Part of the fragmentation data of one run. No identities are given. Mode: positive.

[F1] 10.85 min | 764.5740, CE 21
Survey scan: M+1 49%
102.128; 100 / 764.574; 36

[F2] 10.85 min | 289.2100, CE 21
65.029; 12 / 69.094; 11 / 88.112; 100 / 115.997; 10 / 226.026; 11

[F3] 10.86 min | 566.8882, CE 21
158.964; 64 / 282.279; 100 / 282.297; 59 / 283.283; 75 / 300.308; 82 / 310.310; 57 / 311.314; 60 / 327.338; 82 / 328.340; 52 / 430.914; 75

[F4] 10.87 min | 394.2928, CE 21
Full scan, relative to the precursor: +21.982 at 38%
71.085; 37 / 90.956; 36 / 135.037; 40 / 149.128; 33 / 150.027; 57 / 151.028; 62 / 157.965; 46 / 209.117; 100 / 247.257; 37 / 391.901; 37

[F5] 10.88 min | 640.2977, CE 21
102.128; 100 / 103.131; 15 / 103.908; 16 / 115.132; 13 / 116.098; 14 / 176.966; 13 / 290.307; 15 / 424.367; 14 / 428.481; 13 / 469.383; 13

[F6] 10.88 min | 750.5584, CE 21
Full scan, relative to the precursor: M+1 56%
88.112; 100 / 750.558; 55

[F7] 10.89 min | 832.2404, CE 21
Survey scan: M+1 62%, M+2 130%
145.931; 25 / 149.045; 24 / 170.191; 32 / 281.051; 24 / 299.062; 37 / 328.286; 26 / 355.070; 100 / 356.072; 52 / 640.464; 25 / 685.760; 24

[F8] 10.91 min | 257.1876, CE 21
90.983; 1 / 136.819; 1 / 168.821; 1 / 195.012; 4 / 211.790; 1 / 235.914; 1 / 257.188; 100

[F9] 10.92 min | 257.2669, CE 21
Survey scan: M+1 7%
52.009; 1 / 86.937; 1 / 194.010; 1 / 195.013; 3 / 196.006; 1 / 198.832; 1 / 257.267; 100

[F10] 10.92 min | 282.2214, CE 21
102.026; 4 / 107.052; 4 / 122.015; 4 / 202.090; 6 / 222.962; 4 / 228.065; 4 / 282.222; 100

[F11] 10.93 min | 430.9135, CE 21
60.081; 10 / 64.977; 13 / 93.998; 4 / 98.984; 7 / 109.875; 4 / 122.154; 4 / 158.964; 100 / 252.212; 5 / 259.207; 4 / 430.916; 22

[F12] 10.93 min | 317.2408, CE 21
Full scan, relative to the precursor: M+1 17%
54.950; 13 / 102.128; 100 / 108.115; 12 / 117.010; 14

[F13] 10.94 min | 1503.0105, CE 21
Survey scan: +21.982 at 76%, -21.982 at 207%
278.940; 9 / 296.951; 5 / 603.535; 7 / 604.539; 6 / 623.983; 3 / 881.465; 5 / 899.475; 11 / 900.474; 6 / 964.842; 4 / 1503.010; 100

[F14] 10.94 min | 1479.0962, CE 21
274.969; 100 / 345.011; 16 / 483.430; 16 / 603.537; 78 / 604.544; 16 / 687.127; 17 / 712.183; 17 / 802.714; 17 / 877.494; 92 / 1395.483; 16

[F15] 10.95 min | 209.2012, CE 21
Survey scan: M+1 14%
149.023; 4 / 167.034; 1 / 209.201; 100

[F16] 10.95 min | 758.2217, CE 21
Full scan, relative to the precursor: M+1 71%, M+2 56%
149.045; 10 / 184.074; 15 / 239.095; 10 / 281.051; 16 / 299.062; 27 / 359.030; 12 / 415.035; 13 / 429.089; 15 / 503.107; 10 / 758.221; 100

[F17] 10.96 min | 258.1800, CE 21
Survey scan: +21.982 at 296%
106.002; 5 / 150.006; 4 / 172.195; 5 / 183.810; 4 / 196.005; 9 / 199.796; 5 / 258.179; 100

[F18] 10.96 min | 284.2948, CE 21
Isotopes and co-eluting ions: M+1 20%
203.085; 2 / 284.295; 100

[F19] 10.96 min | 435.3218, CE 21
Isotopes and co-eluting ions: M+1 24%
56.849; 28 / 66.470; 23 / 76.669; 27 / 90.729; 27 / 106.644; 25 / 124.182; 24 / 146.416; 26 / 182.851; 25 / 245.275; 25 / 435.325; 100

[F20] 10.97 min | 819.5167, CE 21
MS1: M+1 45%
156.138; 53 / 156.174; 59 / 420.138; 48 / 429.241; 100

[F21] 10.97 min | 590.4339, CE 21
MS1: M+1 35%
101.017; 20 / 102.128; 100 / 133.987; 18 / 231.160; 19 / 309.171; 19 / 340.151; 19 / 590.428; 66

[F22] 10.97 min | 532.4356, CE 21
66.003; 22 / 91.025; 25 / 126.992; 21 / 126.998; 22 / 142.123; 100 / 159.951; 21 / 206.016; 22

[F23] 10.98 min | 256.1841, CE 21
88.076; 1 / 125.107; 1 / 194.009; 6 / 256.184; 100

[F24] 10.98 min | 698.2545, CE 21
86.977; 62 / 200.919; 61 / 221.084; 78 / 239.096; 91 / 258.884; 56 / 395.986; 60 / 609.139; 72 / 657.600; 100

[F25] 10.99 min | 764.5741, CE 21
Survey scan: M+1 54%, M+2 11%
102.128; 100 / 764.574; 37

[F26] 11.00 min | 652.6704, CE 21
75.103; 7 / 88.112; 100 / 94.931; 8 / 219.229; 7 / 245.243; 8 / 257.222; 9 / 327.336; 11 / 565.571; 9 / 634.647; 10 / 652.672; 48

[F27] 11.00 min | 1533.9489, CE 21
292.986; 80 / 347.802; 76 / 348.543; 78 / 355.315; 83 / 397.342; 77 / 439.365; 73 / 518.591; 86 / 594.295; 77 / 785.478; 99 / 985.530; 100

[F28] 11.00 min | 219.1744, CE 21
51.898; 2 / 68.094; 1 / 78.028; 1 / 124.876; 2 / 177.091; 2 / 219.174; 100

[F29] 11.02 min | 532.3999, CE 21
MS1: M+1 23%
63.904; 29 / 142.123; 100 / 208.160; 34 / 366.732; 28 / 382.659; 26 / 472.038; 29 / 515.984; 28

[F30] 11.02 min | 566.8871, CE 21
158.964; 77 / 281.295; 32 / 282.279; 56 / 283.283; 52 / 299.305; 63 / 300.309; 58 / 309.327; 42 / 310.310; 55 / 311.314; 100 / 328.342; 60

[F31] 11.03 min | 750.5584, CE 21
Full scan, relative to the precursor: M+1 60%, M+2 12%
88.112; 100 / 750.558; 61

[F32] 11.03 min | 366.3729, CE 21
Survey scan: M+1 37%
284.294; 9 / 366.373; 100

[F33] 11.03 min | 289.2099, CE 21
84.071; 15 / 88.112; 100 / 116.842; 15 / 123.030; 15 / 128.047; 14 / 132.860; 14 / 158.964; 15 / 170.127; 14 / 236.291; 15 / 278.017; 14

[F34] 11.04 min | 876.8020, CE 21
102.128; 100 / 205.857; 14 / 214.217; 37 / 384.219; 13 / 501.977; 13 / 625.009; 16 / 758.475; 15 / 860.850; 14 / 876.809; 70

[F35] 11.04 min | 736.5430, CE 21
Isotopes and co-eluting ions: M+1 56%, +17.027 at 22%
90.962; 3 / 106.981; 2 / 166.896; 3 / 439.149; 2 / 495.265; 4 / 551.329; 12 / 607.391; 11 / 663.454; 12 / 724.676; 3 / 736.543; 100

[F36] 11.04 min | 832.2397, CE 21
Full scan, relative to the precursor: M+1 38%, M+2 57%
149.045; 7 / 221.084; 17 / 239.096; 7 / 281.052; 10 / 299.061; 31 / 355.069; 66 / 359.030; 8 / 415.037; 8 / 768.501; 7 / 832.239; 100

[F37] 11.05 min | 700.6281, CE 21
143.016; 100 / 145.873; 37 / 172.891; 37 / 195.209; 35 / 200.861; 32 / 295.102; 40 / 352.111; 37 / 683.600; 94 / 700.629; 48

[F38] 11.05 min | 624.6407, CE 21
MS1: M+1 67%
80.948; 11 / 88.112; 100 / 88.115; 13 / 221.085; 20 / 239.095; 17 / 295.103; 12 / 327.336; 14 / 537.534; 19 / 565.565; 29 / 624.633; 71

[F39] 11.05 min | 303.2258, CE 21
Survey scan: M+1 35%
88.112; 12 / 102.128; 100 / 102.991; 9 / 219.253; 10

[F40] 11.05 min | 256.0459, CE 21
88.076; 9 / 125.107; 7 / 194.009; 70 / 256.046; 100

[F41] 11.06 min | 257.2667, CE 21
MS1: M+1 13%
195.013; 2 / 196.005; 1 / 229.212; 1 / 257.267; 100

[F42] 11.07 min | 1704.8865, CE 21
183.472; 84 / 223.259; 80 / 235.090; 89 / 300.719; 78 / 313.334; 77 / 797.168; 94 / 1047.073; 100

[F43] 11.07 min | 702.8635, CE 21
158.964; 100 / 179.110; 32 / 184.074; 55 / 287.280; 30 / 430.914; 73

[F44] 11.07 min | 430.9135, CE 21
60.081; 9 / 64.977; 16 / 98.984; 7 / 158.964; 100 / 361.028; 5 / 430.915; 21

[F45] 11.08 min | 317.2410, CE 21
102.128; 100 / 115.091; 8 / 230.078; 9

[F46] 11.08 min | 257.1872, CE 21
142.002; 1 / 195.011; 1 / 245.755; 1 / 257.188; 100

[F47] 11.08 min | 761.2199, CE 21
158.964; 4 / 184.073; 100 / 185.077; 5 / 299.061; 5 / 352.898; 4 / 761.222; 41

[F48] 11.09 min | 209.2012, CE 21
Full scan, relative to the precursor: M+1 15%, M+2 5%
149.023; 4 / 167.034; 1 / 209.201; 100

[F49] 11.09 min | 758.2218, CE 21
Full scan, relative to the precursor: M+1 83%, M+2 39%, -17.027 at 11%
149.045; 8 / 184.073; 14 / 221.084; 9 / 281.051; 15 / 299.062; 26 / 355.069; 12 / 359.028; 11 / 415.037; 14 / 503.107; 13 / 758.221; 100

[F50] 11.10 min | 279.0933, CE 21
57.070; 7 / 71.086; 7 / 149.023; 100 / 167.034; 38 / 279.093; 15

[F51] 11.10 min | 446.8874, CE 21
56.074; 31 / 112.045; 30 / 127.155; 31 / 149.023; 100 / 174.938; 97 / 210.142; 27 / 256.998; 30 / 377.279; 36 / 403.445; 33 / 430.863; 33

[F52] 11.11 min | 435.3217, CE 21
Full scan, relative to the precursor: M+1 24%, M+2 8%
52.781; 19 / 93.283; 23 / 113.910; 19 / 119.377; 21 / 147.907; 21 / 179.248; 23 / 301.652; 25 / 435.325; 100

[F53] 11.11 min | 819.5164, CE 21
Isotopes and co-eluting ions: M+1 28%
133.978; 34 / 156.175; 37 / 157.031; 36 / 429.241; 41 / 464.032; 35 / 519.443; 50 / 521.456; 45 / 547.471; 100 / 548.476; 84 / 601.367; 36

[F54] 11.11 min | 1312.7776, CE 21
278.049; 71 / 444.513; 83 / 526.994; 73 / 625.048; 64 / 636.120; 70 / 659.028; 90 / 1181.198; 100

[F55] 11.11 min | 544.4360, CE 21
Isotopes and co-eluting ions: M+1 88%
158.845; 58 / 158.964; 86 / 227.084; 100 / 229.154; 52 / 244.310; 60 / 285.984; 58 / 298.779; 67 / 343.222; 55 / 397.143; 55 / 494.036; 61

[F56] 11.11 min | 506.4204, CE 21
92.945; 85 / 115.938; 100 / 116.991; 78 / 156.910; 86 / 183.236; 80 / 284.915; 100 / 430.907; 82

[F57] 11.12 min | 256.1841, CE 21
194.009; 6 / 256.184; 100

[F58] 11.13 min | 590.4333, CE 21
66.941; 17 / 102.128; 100 / 109.874; 20 / 130.005; 20 / 203.085; 81 / 290.223; 19 / 425.882; 18 / 442.359; 17 / 442.734; 18 / 590.433; 53

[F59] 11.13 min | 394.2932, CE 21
71.085; 100 / 104.083; 75 / 146.967; 67 / 149.023; 76 / 150.027; 84 / 151.028; 99 / 169.039; 75 / 251.037; 67 / 348.960; 82 / 387.691; 85

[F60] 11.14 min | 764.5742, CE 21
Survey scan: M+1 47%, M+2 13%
102.128; 100 / 764.574; 36

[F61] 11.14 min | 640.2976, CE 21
78.075; 15 / 95.969; 16 / 102.128; 100 / 141.120; 14 / 157.079; 13 / 178.035; 13 / 187.922; 16 / 259.923; 14 / 433.177; 13 / 538.534; 15

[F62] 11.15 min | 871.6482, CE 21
209.201; 100 / 315.926; 11 / 576.537; 10 / 722.593; 12 / 867.159; 11

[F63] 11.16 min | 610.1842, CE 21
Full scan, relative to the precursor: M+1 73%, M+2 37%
172.931; 9 / 191.087; 10 / 238.090; 10 / 239.095; 18 / 247.253; 9 / 355.070; 100 / 382.209; 9 / 403.703; 9 / 405.374; 9 / 610.184; 95

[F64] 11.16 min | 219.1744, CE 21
219.048; 3 / 219.113; 3 / 219.138; 13 / 219.174; 100 / 219.211; 4

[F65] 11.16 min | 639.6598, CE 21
102.128; 100 / 199.791; 16 / 254.174; 17 / 254.281; 20 / 552.641; 21 / 573.649; 20 / 639.656; 33

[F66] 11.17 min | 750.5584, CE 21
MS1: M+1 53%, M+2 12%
88.112; 100 / 750.558; 59

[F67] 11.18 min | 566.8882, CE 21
158.964; 90 / 282.279; 92 / 282.298; 59 / 283.282; 100 / 299.306; 71 / 300.309; 75 / 310.310; 58 / 311.314; 98 / 328.339; 90 / 430.914; 55

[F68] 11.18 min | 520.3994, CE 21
102.128; 100 / 121.935; 58 / 133.086; 74 / 143.897; 55 / 235.068; 64 / 246.998; 54 / 252.304; 50 / 431.467; 60 / 507.972; 54

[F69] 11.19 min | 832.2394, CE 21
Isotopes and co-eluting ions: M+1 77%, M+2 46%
170.154; 7 / 184.074; 11 / 221.083; 10 / 239.096; 12 / 281.051; 10 / 299.062; 17 / 355.070; 64 / 415.036; 12 / 429.087; 9 / 832.239; 100

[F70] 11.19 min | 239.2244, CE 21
102.128; 100 / 133.087; 14 / 189.901; 11

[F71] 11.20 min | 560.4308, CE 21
64.978; 41 / 92.897; 30 / 158.964; 100 / 545.900; 29

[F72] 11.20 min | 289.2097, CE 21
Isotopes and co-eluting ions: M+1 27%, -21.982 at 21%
50.806; 13 / 53.464; 12 / 70.442; 12 / 88.112; 100 / 121.323; 12 / 143.340; 15 / 147.524; 13 / 147.988; 13 / 158.964; 30 / 277.422; 13

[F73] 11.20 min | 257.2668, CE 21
58.076; 1 / 69.054; 1 / 138.998; 1 / 158.089; 1 / 195.013; 2 / 196.005; 2 / 257.267; 100

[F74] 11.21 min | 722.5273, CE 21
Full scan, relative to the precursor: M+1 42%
83.930; 2 / 235.292; 2 / 495.265; 9 / 529.444; 2 / 540.090; 2 / 551.328; 22 / 581.275; 2 / 607.391; 27 / 663.453; 30 / 722.526; 100

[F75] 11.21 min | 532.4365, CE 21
61.979; 24 / 64.977; 25 / 65.050; 27 / 112.097; 22 / 116.915; 23 / 142.123; 100 / 236.199; 26 / 412.422; 24 / 440.989; 25 / 481.359; 25

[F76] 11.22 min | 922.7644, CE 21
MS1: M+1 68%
98.935; 1 / 197.081; 2 / 263.740; 1 / 461.921; 1 / 469.303; 1 / 484.564; 1 / 489.320; 1 / 645.955; 1 / 922.765; 100

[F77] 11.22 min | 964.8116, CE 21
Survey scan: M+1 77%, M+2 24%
102.128; 100 / 964.811; 31

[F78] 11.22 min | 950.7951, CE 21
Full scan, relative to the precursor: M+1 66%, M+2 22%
103.121; 4 / 137.169; 5 / 280.154; 5 / 282.272; 4 / 596.364; 5 / 685.438; 4 / 950.795; 100

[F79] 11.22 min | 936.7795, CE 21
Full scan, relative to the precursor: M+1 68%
115.144; 3 / 118.151; 3 / 181.048; 3 / 183.945; 3 / 197.080; 5 / 412.227; 3 / 471.788; 3 / 575.803; 3 / 789.946; 4 / 936.780; 100

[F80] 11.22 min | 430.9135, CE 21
60.081; 8 / 64.978; 10 / 98.984; 7 / 158.964; 100 / 430.915; 17

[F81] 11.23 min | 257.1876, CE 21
66.912; 1 / 88.076; 1 / 104.102; 1 / 160.143; 1 / 167.098; 1 / 195.013; 3 / 257.188; 100

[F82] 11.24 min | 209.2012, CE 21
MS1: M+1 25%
149.023; 5 / 167.034; 1 / 209.201; 100

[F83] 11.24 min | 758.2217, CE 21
149.045; 9 / 184.073; 13 / 281.051; 18 / 299.062; 31 / 355.070; 12 / 359.028; 17 / 415.037; 16 / 429.088; 10 / 503.108; 9 / 758.221; 100

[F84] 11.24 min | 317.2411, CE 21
62.892; 9 / 96.941; 10 / 102.128; 100 / 170.874; 11 / 239.108; 10 / 290.057; 11 / 299.162; 15

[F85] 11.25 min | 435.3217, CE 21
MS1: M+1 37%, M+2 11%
85.039; 19 / 118.044; 19 / 249.274; 18 / 435.327; 100

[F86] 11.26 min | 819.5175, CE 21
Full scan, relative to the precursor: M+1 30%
128.989; 66 / 156.175; 96 / 157.178; 65 / 429.239; 100

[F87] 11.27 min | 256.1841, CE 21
88.076; 1 / 125.107; 1 / 194.009; 5 / 256.184; 100

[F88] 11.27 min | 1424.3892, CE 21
149.045; 39 / 221.084; 79 / 225.043; 46 / 239.095; 47 / 281.050; 40 / 299.062; 72 / 341.017; 27 / 355.070; 100 / 359.029; 44 / 429.089; 49

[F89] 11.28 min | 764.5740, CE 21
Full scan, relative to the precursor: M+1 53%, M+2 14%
102.128; 100 / 764.574; 41

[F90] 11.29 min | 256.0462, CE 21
88.076; 8 / 125.107; 10 / 194.009; 63 / 256.046; 100

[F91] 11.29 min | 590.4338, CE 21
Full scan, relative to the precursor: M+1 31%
102.128; 100 / 478.863; 22 / 491.379; 22 / 590.428; 45

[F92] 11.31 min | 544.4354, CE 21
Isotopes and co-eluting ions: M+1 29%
158.964; 70 / 227.083; 100 / 260.168; 60 / 312.774; 84 / 469.475; 61 / 524.746; 68

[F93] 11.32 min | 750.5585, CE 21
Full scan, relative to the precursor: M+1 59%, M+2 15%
88.112; 100 / 750.558; 52

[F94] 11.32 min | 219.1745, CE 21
50.047; 3 / 58.988; 2 / 89.903; 2 / 105.998; 3 / 126.927; 3 / 184.006; 2 / 202.065; 2 / 203.085; 11 / 219.174; 100

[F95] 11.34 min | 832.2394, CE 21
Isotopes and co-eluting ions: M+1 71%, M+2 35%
221.085; 14 / 281.052; 11 / 299.061; 20 / 355.070; 56 / 356.070; 7 / 359.031; 8 / 415.037; 10 / 429.092; 7 / 561.488; 8 / 832.239; 100

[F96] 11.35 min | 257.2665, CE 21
88.076; 1 / 148.819; 1 / 194.010; 1 / 195.013; 3 / 196.005; 1 / 257.267; 100

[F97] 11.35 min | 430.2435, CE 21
60.081; 12 / 64.977; 10 / 99.894; 4 / 110.044; 5 / 158.964; 100 / 200.138; 4 / 311.295; 5 / 360.029; 8 / 430.243; 81

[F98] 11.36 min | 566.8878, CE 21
158.964; 100 / 281.296; 47 / 282.298; 73 / 283.282; 72 / 299.307; 54 / 300.310; 66 / 309.326; 60 / 310.310; 72 / 311.314; 63 / 430.914; 85

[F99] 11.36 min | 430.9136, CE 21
60.081; 10 / 64.977; 13 / 98.984; 5 / 158.964; 100 / 311.295; 5 / 430.916; 16

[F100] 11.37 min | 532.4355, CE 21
61.015; 37 / 112.892; 38 / 142.123; 100 / 156.839; 46 / 208.188; 43 / 224.222; 49

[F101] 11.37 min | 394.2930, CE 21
149.023; 98 / 150.027; 74 / 163.194; 43 / 187.974; 45 / 209.118; 100 / 297.270; 43 / 316.200; 47 / 357.357; 46 / 359.047; 47

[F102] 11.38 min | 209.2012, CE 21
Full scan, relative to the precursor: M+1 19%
149.023; 5 / 167.034; 1 / 209.201; 100

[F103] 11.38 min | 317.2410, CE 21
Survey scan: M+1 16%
62.968; 11 / 88.117; 10 / 95.894; 9 / 102.128; 100 / 165.956; 9

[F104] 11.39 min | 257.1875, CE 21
68.078; 1 / 124.868; 1 / 191.238; 1 / 195.013; 3 / 257.188; 100

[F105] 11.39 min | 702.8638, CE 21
158.964; 100 / 184.073; 80 / 257.045; 34 / 392.791; 39 / 430.914; 48

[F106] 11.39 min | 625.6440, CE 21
88.112; 100 / 89.115; 23 / 144.820; 20 / 347.955; 20 / 404.915; 22 / 450.169; 21 / 513.257; 52 / 566.568; 26 / 569.317; 35 / 625.637; 78

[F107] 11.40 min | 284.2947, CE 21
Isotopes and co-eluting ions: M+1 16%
284.056; 1 / 284.295; 100

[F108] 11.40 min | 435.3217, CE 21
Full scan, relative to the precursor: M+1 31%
62.972; 26 / 129.125; 22 / 137.004; 20 / 228.161; 27 / 229.263; 21 / 281.343; 20 / 321.386; 23 / 420.790; 22 / 435.327; 100

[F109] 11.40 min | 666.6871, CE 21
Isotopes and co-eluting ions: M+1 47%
90.115; 4 / 102.128; 100 / 123.998; 4 / 357.999; 5 / 484.774; 5 / 554.339; 9 / 565.569; 10 / 593.602; 5 / 610.401; 9 / 666.690; 20

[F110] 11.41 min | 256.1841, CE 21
88.076; 1 / 194.009; 5 / 256.184; 100

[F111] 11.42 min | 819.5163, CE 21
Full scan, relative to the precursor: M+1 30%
156.174; 64 / 271.083; 59 / 324.397; 51 / 429.236; 48 / 472.707; 57 / 549.484; 100 / 771.911; 58

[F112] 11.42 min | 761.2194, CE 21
86.097; 4 / 158.964; 5 / 184.073; 100 / 185.078; 5 / 352.898; 7 / 761.219; 48

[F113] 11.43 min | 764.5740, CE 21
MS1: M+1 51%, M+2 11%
102.128; 100 / 764.574; 39

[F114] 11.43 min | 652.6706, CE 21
88.112; 100 / 89.064; 9 / 107.967; 14 / 108.005; 8 / 164.024; 8 / 171.083; 8 / 229.093; 8 / 243.934; 8 / 565.568; 11 / 652.675; 46

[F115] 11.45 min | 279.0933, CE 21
57.070; 4 / 71.086; 8 / 149.023; 100 / 167.034; 37 / 279.093; 20

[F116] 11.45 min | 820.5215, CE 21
95.085; 4 / 97.101; 4 / 237.221; 6 / 521.456; 57 / 523.470; 5 / 547.472; 41 / 549.487; 100 / 575.502; 46 / 577.518; 7 / 603.534; 7

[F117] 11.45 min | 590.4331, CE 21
102.128; 100 / 169.925; 15 / 202.090; 22 / 207.235; 15 / 331.143; 19 / 389.447; 17 / 391.980; 15 / 407.078; 16 / 590.433; 24

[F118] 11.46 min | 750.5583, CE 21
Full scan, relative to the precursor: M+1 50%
88.112; 100 / 750.558; 62

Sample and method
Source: Homo sapiens; human cytomegalovirus
MS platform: Thermo Orbitrap Exploris 240
Preparation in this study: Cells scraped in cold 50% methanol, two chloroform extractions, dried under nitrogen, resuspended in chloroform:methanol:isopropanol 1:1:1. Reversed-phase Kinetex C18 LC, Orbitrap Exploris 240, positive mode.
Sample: treatment: HCMV infection with phosphonoacetic acid; time: 72 hours post infection; strain: primary human foreskin fibroblasts (HFF); dose: 100 ug/mL; material: cultured primary fibroblast cells; method: positive mode, reversed phase C18
Study: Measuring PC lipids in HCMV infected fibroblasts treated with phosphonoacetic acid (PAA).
